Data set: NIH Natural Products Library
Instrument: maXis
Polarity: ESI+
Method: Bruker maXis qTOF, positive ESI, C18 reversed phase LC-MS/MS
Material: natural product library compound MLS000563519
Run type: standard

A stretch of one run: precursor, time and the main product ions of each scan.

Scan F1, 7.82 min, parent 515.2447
              m/z интенсивность [%]
         105.0016                17
         106.9953                 6
         108.1285                 5
         111.9132                 6
         115.0209                28
         116.0254                 7
         116.9438                 5
         119.0152                 6
         127.1458                 7
         133.0327                18
         143.0163               100
         143.1476                 8
         143.8677                 6
         144.0181                17
         145.0110                10
         161.0270                18
         175.0368                 7
         179.0381                 6
         200.8581                 8
         230.1067                 7
         280.8707                 7
         295.8792                 5
         296.0161                 6
         311.3098                 7
         434.3078                 6
         472.1022                 6

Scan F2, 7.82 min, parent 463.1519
              m/z интенсивность [%]
         146.9395                11
         157.0425                12
         158.9588                15
         163.0601                14
         182.8854                13
         198.0137                 7
         216.9792                13
         223.9234                 7
         226.9626                14
         232.9625                17
         239.0654                11
         253.1835                13
         295.1230                24
         302.1324                10
         307.2810                 9
         311.1448                 7
         318.9589                11
         350.8713                 5
         351.1788               100
         351.6770                 6
         351.7404                 7
         352.1845                31
         357.1436                 7
         391.7341                11
         395.9129                 3
         400.0342                 4
         403.2131                10
         407.2498                 9
         408.2363                 8
         410.0116                14
         416.1723                 3
         423.1688                 9
         425.7726                12
         431.7648                12
         460.3193                13
         461.2903                16

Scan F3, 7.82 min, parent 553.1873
              m/z интенсивность [%]
         107.0920                21
         121.0613                20
         149.0589                15
         159.1546                22
         167.0827                19
         171.1353                15
         183.0691                17
         184.0716                16
         185.0813                29
         186.0854                16
         207.0714                15
         221.0481                17
         225.0417                18
         225.0707                38
         227.2085                19
         237.1183                16
         238.0755                20
         240.0542                16
         251.1954                17
         263.1250                19
         285.2640                22
         294.1323                20
         308.1539                16
         377.2096                18
         379.2093                16
         383.1898                16
         438.2205                26
         439.2294                43
         448.3391                18
         472.5564                16
         491.3259                15
         493.2866                16
         550.3570                22
         550.6249                54
         551.3092                19
         551.3524               100

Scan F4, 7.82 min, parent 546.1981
              m/z интенсивность [%]
          95.8998                37
         107.0900                29
         108.0830                30
         109.0597                27
         137.0598                57
         147.0443                28
         165.0563                70
         183.0620                47
         189.0503                39
         193.0156                27
         193.0525                33
         194.0539                34
         197.0877                62
         200.1057                34
         207.0653                88
         208.0693                27
         209.0503                30
         209.0782                36
         222.9714                31
         225.0777                62
         259.1465                39
         298.3458                33
         308.9755                30
         343.7462                30
         377.1894                75
         378.1947                43
         393.4693                30
         429.3118                28
         432.2391                55
         437.2145                31
         489.3194               100
         489.4308                28
         543.3951                92
         543.4146                49
         543.4297                83
         544.3569                96

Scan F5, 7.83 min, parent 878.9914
              m/z интенсивность [%]
          98.1346                 5
         110.8462                 6
         116.0525                 8
         117.0559                 5
         172.1161                51
         173.1177                15
         193.0460                 5
         195.1451                 5
         203.0501                 5
         205.1228                 4
         208.2301                 4
         210.0838                 5
         218.0683                 5
         222.1460                 4
         222.2468                 5
         226.9510                 7
         227.9681                 5
         252.8729                 4
         282.9426                 6
         286.0363                 6
         338.2370                 4
         395.1648                 6
         412.2028                 5
         414.4080                 5
         416.1886                 5
         455.9271                 5
         463.2958                 4
         467.1680                 5
         471.0045                 4
         471.1036               100
         472.1110                36
         473.0992                44
         474.1047                 8
         496.5410                 5
         537.3935                12
         698.9622                 5

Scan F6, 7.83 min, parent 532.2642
              m/z интенсивность [%]
         111.0429                17
         115.0168                24
         133.0294                21
         139.1093                21
         143.0161               100
         144.0162                26
         145.0113                18
         148.0805                15
         158.9588                17
         161.0256                23
         179.1073                26
         227.0915                15
         281.1844                21
         295.2290                14
         312.1637                15
         317.1558                17
         326.1435                20
         329.0903                24
         329.1264                20
         329.2491                15
         342.2754                27
         349.1547                17
         353.1940                14
         367.0547                17
         369.1969                19
         369.2773                15
         388.2478                15
         455.1582                15
         463.2910                49
         464.3208                15
         471.4149                17
         505.3073                18
         517.3505                16
         529.4017                18
         530.2594                17
         530.3557                34

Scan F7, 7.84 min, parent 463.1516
              m/z интенсивность [%]
          99.0853                13
         114.0584                14
         141.0536                37
         144.9872                16
         149.0194                11
         157.0526                13
         158.0969                10
         193.0213                11
         222.9597                10
         230.0526                11
         231.0680                11
         233.1967                16
         234.1429                11
         285.7014                10
         288.8352                13
         295.1130                10
         309.2171                13
         316.8725                10
         319.1120                11
         324.8941                13
         327.8785                10
         331.0322                13
         336.0702                10
         348.8799                16
         351.1363                11
         351.1763               100
         352.1833                16
         353.1953                15
         358.7970                12
         366.3041                14
         372.1285                10
         405.3103                10
         459.3165                11
         460.3271                12
         460.4347                11
         461.3362                10

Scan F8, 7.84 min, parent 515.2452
              m/z интенсивность [%]
          97.1042                 6
         105.0005                10
         107.9631                 7
         115.0218                37
         116.0180                 5
         119.0148                 6
         133.0368                12
         134.0322                 5
         135.9422                 7
         143.0162               100
         143.1263                 5
         144.0212                 7
         144.9967                 5
         158.9589                 5
         161.0287                 9
         172.1171                 6
         217.1143                 6
         236.0379                 7
         284.0151                 7
         309.8089                 5
         311.1345                 7
         369.2622                 5
         429.3163                 5
         456.3270                 7
         479.3651                 5
         513.3298                 6
         513.4178                12

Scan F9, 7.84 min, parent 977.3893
              m/z интенсивность [%]
         105.0669                 2
         127.8899                 2
         183.9988                 2
         185.2292                 2
         191.0053                 2
         231.8249                 2
         243.0766                 2
         264.1140                 2
         270.9731                 2
         300.1466                 2
         327.2013                 2
         340.1507                 2
         351.1744                 5
         362.1828                 2
         362.9304                 3
         369.0978                 2
         370.2037                 2
         379.9244                 2
         402.2512                 2
         425.0751                 2
         445.7893                 2
         456.8841                 2
         459.3203                 3
         460.3243                 3
         463.0547                 2
         463.1590                 2
         463.2309                 2
         463.3031               100
         464.0376                 2
         464.3047                39
         465.3136                19
         466.3258                 6
         537.3942                26
         538.3972                 5
         539.3965                 3
         915.5544                 2

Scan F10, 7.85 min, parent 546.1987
              m/z интенсивность [%]
         103.0407                33
         109.0639                35
         119.0561                30
         121.0549                39
         124.1520                28
         138.0551                29
         147.0434                28
         164.9540                28
         167.0336                33
         179.0382                27
         183.0649                96
         184.0285                30
         184.0852                38
         202.9651                31
         207.0630                35
         216.9882                30
         225.0792                52
         243.0828                27
         259.0237                31
         293.0276                33
         330.0986                28
         377.1894                50
         419.9327                27
         433.2511                39
         434.2547                38
         437.2085                50
         441.1245                31
         469.3433                29
         470.2881                36
         489.2973                28
         542.6924                33
         543.3788                37
         543.4312                43
         543.8353                33
         544.3688               100
         544.4720                28

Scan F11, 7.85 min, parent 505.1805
              m/z интенсивность [%]
         163.1085                40
         171.0600                35
         184.8918                47
         184.9882                29
         194.9951                36
         232.0219                34
         232.0735                37
         239.0779                32
         242.1837                31
         252.8702                28
         279.0893                51
         281.0978                41
         290.9599                25
         307.2359                46
         308.2030                28
         315.7858                38
         346.2973                37
         347.2127                31
         372.1631                32
         391.2066                45
         392.2940                23
         393.2192               100
         394.2217                71
         402.1311                23
         404.1531                26
         437.2455                25
         447.3286                27
         450.2337                31
         460.4091                47
         461.3320                37
         467.1684                44
         489.3034                29
         502.0247                24
         502.3758                71
         503.3400                61
         503.4215                39

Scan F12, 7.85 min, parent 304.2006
              m/z интенсивность [%]
         148.1048                36
         212.2357               100
         213.2401                28
         240.1623                38
         247.1241                36
         260.1473                27
         275.1631                35
         275.9164                12
         288.9333                29

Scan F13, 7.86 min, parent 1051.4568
              m/z интенсивность [%]
         537.3953               100
         538.3970                34
         539.3959                14
         540.3992                 2

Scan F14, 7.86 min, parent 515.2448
              m/z интенсивность [%]
         103.0245                11
         105.0025                15
         115.0219                38
         115.8380                12
         116.0287                14
         117.0191                 7
         121.0995                 9
         128.9408                 7
         133.0334                33
         143.0163               100
         144.0224                11
         144.0492                 9
         145.0178                12
         151.0011                10
         161.0264                35
         172.1105                11
         200.8634                13
         260.9664                 8
         351.7928                 8
         432.1827                 7
         471.2853                10
         472.0936                 8
         475.1950                 9
         513.4061                 7
         513.5098                 7

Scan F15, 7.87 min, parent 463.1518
              m/z интенсивность [%]
          95.0810                83
         107.9630                39
         139.0741                46
         141.0551                31
         142.0544                85
         157.0575                68
         159.1596               100
         163.1440                67
         173.0753                63
         175.1030                56
         177.9426                76
         188.9806                59
         211.0195                80
         241.0637                78
         245.0072                85
         272.8206                 9
         294.1767                59
         297.9850                 9
         331.1044                46
         333.1719                65
         344.2556                67
         349.1696                50
         351.1724                78
         352.1774                67
         375.2177                83
         391.7223                54
         394.2237                31
         407.2438                56
         428.4215                59
         458.6638                31
         460.4899                26
         461.3018                46
         461.3958                43

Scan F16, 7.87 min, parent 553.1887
              m/z интенсивность [%]
         137.0629                21
         157.1722                15
         161.1166                15
         167.0720                11
         177.0569                17
         177.0940                14
         180.1129                31
         180.8964                11
         184.9015                15
         195.0728                15
         204.0468                15
         211.0629                13
         213.0801                21
         238.0602                17
         239.0654                15
         288.2906                12
         296.3450                15
         313.1879                21
         317.2161                13
         319.1900                16
         376.1860                18
         378.2037                30
         439.2118                21
         440.2260                13
         465.2471                12
         469.7441                13
         471.3717                16
         472.4699                15
         489.3251                13
         491.3260                15
         505.3655                14
         550.3354                16
         550.6191               100
         551.3575                33
         551.4764                13
         551.6313                50

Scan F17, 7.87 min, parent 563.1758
              m/z интенсивность [%]
         109.0639                35
         134.9600                38
         151.0696                28
         152.0791                37
         156.1409                28
         158.9664                41
         169.0872                40
         179.0754                37
         184.8907                39
         197.0803                89
         200.1198                32
         219.0716                44
         226.9506                38
         281.3006                34
         305.8245                44
         310.2011                42
         329.1047                32
         331.2095                39
         342.3123                44
         349.1027                25
         357.1587                25
         369.2084                34
         379.2107                32
         391.2002                36
         451.2137                33
         451.7380                45
         498.2988                31
         503.3405                58
         505.3253                28
         506.3593                26
         513.4602                41
         533.3116                59
         541.3715                31
         559.8461                28
         560.8684                29
         561.4024               100

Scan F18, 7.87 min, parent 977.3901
              m/z интенсивность [%]
         113.0636                 7
         141.0538                 7
         145.0398                 7
         184.8842                 7
         196.0887                 8
         210.1992                 6
         226.9566                 7
         244.0922                 8
         252.1427                 7
         265.1434                 8
         279.1157                 8
         293.1638                 8
         301.2198                 8
         323.8150                 7
         329.2347                 7
         331.0320                 7
         334.2627                 7
         353.1529                 7
         353.1918                 7
         362.9064                 8
         374.8631                 7
         459.3272                15
         459.3383                 9
         463.1891                 7
         463.3025               100
         464.2221                 7
         464.3106                45
         465.2171                 7
         465.3053                38
         466.2940                 8
         537.3967                32
         538.4028                20
         539.3737                 7
         546.3750                 7
         584.3418                 7
         632.5870                 6

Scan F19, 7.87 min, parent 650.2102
              m/z интенсивность [%]
          97.0238                36
         169.0924                36
         176.0626                35
         183.0739                37
         205.0839                53
         215.9953                33
         216.1357                39
         225.1008                33
         226.9476                35
         262.1477                35
         267.1500                37
         284.1483                63
         293.1195                35
         305.1572                36
         309.3640                36
         336.2196                36
         340.2092                45
         344.1640                70
         354.8267                35
         396.2615                40
         397.2724                38
         411.1449                38
         438.2884                39
         445.2975                42
         535.3229                42
         536.3289                63
         538.3286                35
         566.8137                35
         568.4116                43
         570.4253                37
         627.4755                46
         632.2767                35
         647.4422               100
         648.4061                33
         648.4518                72
         648.4965                49

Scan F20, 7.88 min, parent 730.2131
              m/z интенсивность [%]
         172.0844                46
         176.0467                27
         213.0191                28
         235.1763                27
         237.1350                28
         246.1519                29
         255.1554                49
         260.1614                47
         272.1682                49
         277.1606                29
         282.1532                43
         283.1537                34
         288.1623                54
         300.1454                42
         306.1652                46
         318.1713                28
         328.1445                41
         339.2004                27
         346.1623                48
         364.1757                31
         391.2773                29
         477.3059                27
         498.2751                37
         537.4122                33
         538.4025                29
         558.2978                32
         610.4097                53
         611.4055                30
         649.4878                30
         670.4144                45
         672.4466                37
         719.4776                28
         727.5041                45
         727.9904                33
         728.4276                29
         728.4940               100

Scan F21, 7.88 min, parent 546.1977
              m/z интенсивность [%]
          98.8516                37
         109.0660                33
         135.0803                36
         137.0596               100
         147.0481                67
         148.0853                30
         165.0126                29
         165.0528                45
         180.9419                29
         182.9419                41
         183.0687                58
         192.1098                29
         204.0979                34
         209.0425                34
         222.1134                29
         240.9617                35
         248.1262                29
         265.0721                35
         293.1638                35
         307.8500                43
         317.1726                28
         318.1703                30
         329.1084                29
         329.1481                34
         376.1851                60
         425.4278                35
         433.2301                29
         437.2204                29
         461.4257                28
         470.2791                29
         476.4279                32
         489.3181                65
         506.5653                30
         543.3867                69
         544.3846                47
         544.4275                45

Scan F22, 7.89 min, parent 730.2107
              m/z интенсивность [%]
         117.0708                10
         230.1598                 8
         242.1527                 9
         249.1148                 8
         254.1505                33
         256.1628                 8
         261.1664                11
         272.1658                28
         273.1657                10
         282.1506                25
         283.1392                 9
         288.1526                 8
         300.1604                15
         306.1706                11
         318.1690                24
         324.1800                 9
         328.1479                17
         329.1476                 9
         346.1660                33
         371.1666                10
         448.1977                 9
         498.2872                20
         499.2917                 8
         558.2969                10
         560.3109                11
         610.4118                11
         615.3736                 8
         618.3233                 9
         664.4449                14
         670.4329                21
         671.4406                17
         672.4133                15
         672.4568                16
         728.0035                13
         728.4929               100
         728.6266                12

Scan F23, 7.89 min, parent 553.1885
              m/z интенсивность [%]
         123.1053                28
         139.0765                29
         156.0688                32
         161.0535                22
         166.0538                20
         184.0689                19
         192.0712                36
         195.1229                16
         239.0532                26
         261.8707                32
         283.8808                17
         285.1465                23
         290.1795                32
         298.3433                28
         313.1880                18
         314.1820                19
         318.1724                26
         319.1759                23
         325.2708                20
         326.2946                27
         328.0802                22
         378.2735                17
         411.2055                25
         412.0818                21
         427.2114                17
         438.2114                20
         441.9650                16
         468.3605                31
         471.3707                33
         485.2394                21
         517.8307                17
         550.3499                24
         550.6288                78
         551.3574               100
         551.4108                25
         551.6339                77

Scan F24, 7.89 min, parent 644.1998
              m/z интенсивность [%]
         119.0560                21
         121.0114                45
         128.0835                18
         137.0079                36
         165.0558                38
         172.1132                27
         174.0613                20
         189.1257                29
         201.1290                29
         207.1406                30
         208.0579                23
         228.1343                29
         229.1215                31
         232.8867                19
         249.0739                19
         256.1282                26
         260.1280                39
         262.1470                19
         274.1386                27
         278.1357                32
         284.1357                19
         302.1381                20
         320.1463                28
         328.9821                19
         373.1734                18
         391.3104                24
         472.2659                20
         474.2707                19
         532.2900                20
         535.3211                21
         584.3969                57
         585.3819                21
         586.4052                20
         587.4180                23
         620.6403                24
         642.4185               100

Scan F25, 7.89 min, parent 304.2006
              m/z интенсивность [%]
         195.1618                11
         212.2340               100
         220.0124                25
         256.1533                29
         273.1331                33

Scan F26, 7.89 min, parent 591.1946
              m/z интенсивность [%]
         124.1165                57
         133.0639                51
         182.8935                47
         184.8864                40
         185.8938                37
         187.0839                50
         221.9147                36
         226.9537                36
         227.9592                51
         231.0860                53
         234.1610                59
         252.8733                66
         278.1988                49
         281.2846                46
         282.9497                48
         289.1294                42
         311.0817                36
         324.3489                54
         336.2124                47
         348.8165                38
         385.1912                39
         401.4408                51
         405.1855                37
         423.1976                40
         457.6670                38
         475.3730                50
         479.2605               100
         489.3165                39
         548.3867                42
         554.8468                48
         562.5195                45
         588.4675                40
         588.8539                55
         589.0132                66
         589.1823                47
         589.4199                92

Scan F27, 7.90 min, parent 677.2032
              m/z интенсивность [%]
         134.9994                26
         136.1372                30
         153.0871                30
         162.0502                26
         177.1126                24
         182.9420                32
         204.1151                24
         207.0744                26
         226.9521                29
         265.9706                29
         279.0814                24
         281.2178                27
         320.8742                28
         359.1023                24
         393.1483                40
         408.0354                24
         443.6863                25
         488.0229                29
         497.9702                33
         505.2743               100
         506.2804                35
         537.3995                62
         538.3973                26
         553.1276                24
         561.3447                24
         565.3154                41
         589.4358                35
         613.3503                24
         614.3740                29
         617.3078                26
         617.3978                53
         618.3857                54
         642.4232                58
         674.1093                34
         674.4475                34
         675.4659                30

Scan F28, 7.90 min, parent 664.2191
              m/z интенсивность [%]
          95.0927                55
         116.0737                42
         121.0142                43
         161.8273                59
         193.0516                63
         211.0861                57
         226.9496                47
         247.1553                54
         253.8871                49
         265.9576                45
         283.2608                53
         287.1058                51
         305.0836                51
         311.2936               100
         312.3020                64
         318.1704                42
         367.1120                47
         377.1981                48
         456.2843                47
         490.2799                48
         537.4149                45
         541.3994                47
         547.3619                43
         550.3058                71
         603.3879                46
         628.8184                54
         640.5664                49
         645.6995                57
         651.3102                43
         661.3638                57
         661.4401                49
         661.4637                63
         661.4850                44
         662.4390                84
         662.4477                62
         662.4825                71

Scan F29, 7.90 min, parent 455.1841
              m/z интенсивность [%]
         137.0374                74
         176.0177                85
         196.9872                68
         201.9456                60
         202.1549                74
         202.9707                96
         220.9788               100
         226.9597                94
         241.9700                96
         289.0110                53
         326.4025                85
         353.1006                60
         355.9337                28
         399.2466                68
         411.2701                45
         446.0497                66
         452.4026                83

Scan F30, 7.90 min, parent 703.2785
              m/z интенсивность [%]
         108.0851                60
         134.8537                48
         158.9651                41
         195.1034                44
         226.9540                73
         280.1541                43
         286.1320                44
         301.1715                41
         320.8279                41
         343.1266                48
         357.1212                56
         362.8799                62
         367.1273                45
         370.4065                43
         371.1577                41
         453.2157                39
         479.2607                42
         481.9787                41
         496.0939                41
         503.2516                41
         527.2528                40
         538.3635                58
         563.3837                42
         579.1288                46
         591.3832               100
         599.2103                48
         625.4093                43
         639.3630                44
         660.3470                40
         663.3167                61
         664.4295                48
         665.4457                46
         699.9783                48
         701.3723                40
         701.5220                51
         701.6538                40

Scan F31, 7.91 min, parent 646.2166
              m/z интенсивность [%]
         121.0153                38
         131.0837                18
         145.0639                17
         150.1245                19
         171.0053                17
         204.1347                21
         207.1369                40
         216.0995                24
         223.0964                29
         234.1491                74
         241.1054                18
         246.1494                36
         256.1384                37
         262.1413                26
         274.1402                37
         280.1535                26
         302.1382                52
         303.1496                26
         320.1474                56
         362.1537                20
         376.2210                17
         422.1764                21
         472.2663                20
         474.2874                35
         477.2466                20
         534.2973                25
         535.3190                18
         584.3892                43
         585.3887                21
         586.4031                34
         587.4045                20
         642.4199                27
         642.9219                68
         643.4258                31
         643.9316                24
         644.4116               100

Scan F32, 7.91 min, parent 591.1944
              m/z интенсивность [%]
         123.0148                20
         184.8906                22
         191.0630                17
         193.1264                26
         211.1932                22
         213.1093                25
         226.9508                17
         249.9292                16
         283.0667                18
         293.0720                19
         293.9926                21
         310.3206                16
         311.0748                18
         340.1911                30
         357.1401                17
         358.1413                15
         367.1364                33
         377.1558                19
         388.2481                14
         423.2121                15
         461.2441                14
         478.2724                19
         479.2598               100
         480.2631                28
         493.6982                21
         503.3188                15
         507.8118                27
         525.2761                36
         561.3922                15
         575.8630                16
         578.7747                17
         587.3241                18
         588.4002                14
         589.3760                16
         589.4216                58
         589.4686                17

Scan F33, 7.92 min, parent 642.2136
              m/z интенсивность [%]
         116.0545                35
         121.0164                66
         137.0086                76
         138.9851                34
         173.0586                39
         178.0091                40
         207.1376                52
         234.1485                67
         241.1164                35
         247.1648                50
         253.0760                35
         256.1266                41
         262.1455                62
         274.1461                83
         280.1565                59
         283.2650                81
         284.1292                77
         302.1369                80
         320.1517                82
         362.1660                40
         376.2287                35
         391.3196                47
         392.3006                44
         472.2633                54
         474.2838                40
         477.3133                42
         478.3123                58
         528.3215                67
         532.2828                74
         534.3088                41
         537.3928                92
         572.6287                40
         584.3925               100
         585.4022                57
         586.4044                65
         639.3891                40

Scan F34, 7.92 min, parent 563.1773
              m/z интенсивность [%]
         133.0650                29
         134.0737                11
         150.1269                 9
         151.0748                60
         152.0773                17
         158.9640                10
         161.0561                11
         162.0624                 9
         163.1161                11
         170.2020                12
         173.0567                11
         179.0710                70
         180.0746                15
         197.0805               100
         198.0903                20
         220.0663                10
         236.1270                13
         239.0902                17
         279.0847                20
         290.2033                12
         310.3030                10
         331.2133                10
         336.1394                36
         391.2077                33
         392.1975                17
         416.3229                11
         447.2487                10
         448.2646                43
         449.2619                18
         451.2210                24
         503.3310                18
         504.3376                17
         520.3889                11
         560.3906                57
         561.3323                15
         561.3940                27

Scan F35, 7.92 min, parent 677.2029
              m/z интенсивность [%]
          97.1003                22
         153.0552                24
         177.0518                23
         181.0572                24
         205.9904                20
         234.0728                21
         250.2722                23
         253.1393                22
         258.1289                27
         279.0887                21
         280.1110                21
         320.8815                21
         353.2050                20
         374.9751                22
         376.2982                20
         388.0638                21
         393.1601                20
         408.1401                21
         504.4402                21
         505.2727                77
         537.3922                23
         538.3059                20
         562.3262                23
         565.2900                44
         611.3391                21
         613.3574                20
         617.4070                53
         626.3307                20
         642.4377                60
         642.9224               100
         643.4146                57
         643.9006                21
         667.2030                24
         674.4678                28
         674.6885                22
         675.4482                37

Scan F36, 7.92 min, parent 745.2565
              m/z интенсивность [%]
         111.1188                46
         121.0865                40
         129.9884                41
         151.1431                38
         154.0466                40
         205.1857                44
         233.1724                40
         265.9739                39
         270.9731                39
         271.1402                41
         277.1564                75
         278.1531                41
         296.1648                45
         306.2007                44
         309.0317                45
         315.1730                39
         318.2167                39
         324.9695                39
         334.6633                45
         359.1590                54
         439.2296                40
         443.2967                43
         469.3433                50
         470.3571                39
         484.3369                39
         491.3731                42
         513.3794                42
         537.3917                49
         540.9644                43
         642.4318                41
         663.4947                93
         685.2186                42
         685.4655                79
         686.4752               100
         708.4926                44
         716.4993                39

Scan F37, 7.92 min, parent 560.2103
              m/z интенсивность [%]
          95.0850                10
         105.0720                10
         109.0702                13
         112.0645                12
         124.0523                11
         129.9531                11
         133.0637                25
         147.0748                11
         151.0762                67
         152.0768                10
         177.0906                21
         178.0861                10
         179.0708                87
         181.1204                33
         193.1190                29
         197.0808               100
         198.0836                21
         208.1309                12
         236.1286                38
         237.1321                18
         274.1044                10
         279.0838                17
         337.1547                18
         351.2967                11
         388.2438                16
         391.2118                21
         391.2658                11
         392.1994                10
         446.2519                36
         448.2661                58
         449.2578                14
         451.2256                36
         500.3722                14
         503.3379                55
         504.3427                13
         558.3696                59

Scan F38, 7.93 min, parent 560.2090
              m/z интенсивность [%]
         105.0701                23
         121.0648                11
         133.0641                24
         147.0480                10
         151.0740                49
         169.0146                11
         179.0675                88
         180.0734                10
         180.8533                10
         181.1216                24
         197.0798               100
         198.0868                10
         224.0960                14
         236.1317                25
         239.0901                15
         260.8054                10
         279.0820                17
         336.1421                17
         372.1740                11
         383.9144                10
         387.2343                11
         388.2474                28
         391.2054                41
         393.2399                10
         446.2499                23
         447.2548                17
         448.2646                37
         449.2684                28
         450.8242                12
         451.2253                35
         452.2344                13
         500.3689                17
         503.3305                30
         557.4070                10
         557.4534                10
         558.3775                85

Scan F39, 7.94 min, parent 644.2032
              m/z интенсивность [%]
         121.0133                17
         150.0909                10
         155.9990                 9
         157.0074                 8
         176.1371                11
         207.1338                 8
         216.1326                 9
         228.1384                15
         230.1493                10
         234.1500                25
         235.1545                12
         256.1335                17
         262.1387                12
         263.1419                 9
         274.1402                10
         278.1373                12
         280.1523                19
         283.2604                10
         302.1334                11
         312.7051                 8
         320.1493                25
         360.1359                11
         362.1517                11
         391.3032                10
         398.1888                10
         472.2702                18
         474.2892                13
         477.3159                32
         478.3223                 9
         532.2848                10
         534.2936                12
         584.3864                18
         585.4012                19
         586.4092                18
         641.4252                 8
         642.4235               100

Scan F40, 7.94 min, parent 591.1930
              m/z интенсивность [%]
         134.9922                10
         177.0924                14
         178.0937                12
         184.8874                15
         216.9262                11
         234.0876                 9
         252.8824                11
         293.0578                10
         301.1987                 9
         310.3480                10
         330.2391                21
         348.1398                11
         351.1394                12
         375.1941                10
         385.2531                11
         386.9543                11
         419.2144                11
         423.1929                12
         461.0661                10
         461.2510                10
         478.2493                12
         479.2074                10
         479.2603               100
         502.3895                 9
         529.4479                11
         530.3643                10
         536.3488                13
         545.3653                20
         554.3445                12
         554.8366                13
         554.8741                12
         588.4489                10
         588.8331                10
         589.0945                11
         589.3914                20
         589.4146                18
